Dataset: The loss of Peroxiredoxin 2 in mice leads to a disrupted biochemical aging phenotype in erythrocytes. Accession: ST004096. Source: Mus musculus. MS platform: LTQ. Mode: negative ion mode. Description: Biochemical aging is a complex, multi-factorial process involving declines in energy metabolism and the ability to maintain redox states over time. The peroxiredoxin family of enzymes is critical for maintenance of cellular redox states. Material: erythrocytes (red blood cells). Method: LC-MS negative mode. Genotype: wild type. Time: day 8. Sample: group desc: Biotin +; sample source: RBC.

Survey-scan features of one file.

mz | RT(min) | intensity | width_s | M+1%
262.9 | 0.74 | 4.8e3 | 2 | -
588.1 | 0.75 | 5.9e3 | 2 | -
172.2 | 0.75 | 3.3e3 | 5 | -
290.1 | 0.75 | 6.5e3 | 2 | -
339.0 | 0.75 | 3.1e3 | 2 | -
278.2 | 0.75 | 2.0e3 | 8 | -
403.2 | 0.75 | 1.7e3 | 3 | -
111.2 | 0.75 | 1.6e3 | 4 | -
154.1 | 0.76 | 1.5e4 | 3 | -
341.0 | 0.76 | 6.7e3 | 3 | -
393.0 | 0.76 | 6.2e3 | 3 | -
364.2 | 0.76 | 3.8e3 | 2 | -
341.9 | 0.76 | 3.8e3 | 2 | -
220.1 | 0.76 | 3.0e3 | 3 | -
238.1 | 0.76 | 2.6e3 | 2 | -
304.1 | 0.76 | 2.6e3 | 2 | -
100.2 | 0.77 | 3.2e3 | 11 | -
176.1 | 0.77 | 3.1e3 | 3 | -
440.2 | 0.77 | 2.1e3 | 1 | -
381.8 | 0.77 | 1.8e3 | 2 | -
204.1 | 0.77 | 1.5e3 | 2 | -
216.1 | 0.77 | 1.4e3 | 2 | -
401.0 | 0.78 | 1.0e4 | 3 | 16
400.0 | 0.78 | 3.6e3 | 3 | -
348.2 | 0.78 | 2.3e3 | 2 | -
423.0 | 0.78 | 1.8e3 | 1 | -
378.0 | 0.78 | 1.5e3 | 3 | -
114.2 | 0.78 | 4.7e3 | 4 | -
140.1 | 0.78 | 3.0e3 | 8 | -
207.0 | 0.79 | 3.7e3 | 3 | -
251.2 | 0.79 | 1.9e3 | 3 | -
192.1 | 0.79 | 1.5e3 | 7 | -
142.2 | 0.80 | 2.8e3 | 6 | -
501.3 | 0.80 | 1.7e3 | 4 | -
210.1 | 0.81 | 1.6e3 | 9 | -
102.3 | 0.81 | 8.7e3 | 2 | -
273.1 | 0.81 | 4.3e3 | 4 | -
191.1 | 0.81 | 1.8e3 | 5 | -
202.3 | 0.81 | 1.7e3 | 6 | -
333.9 | 0.81 | 1.4e3 | 2 | -
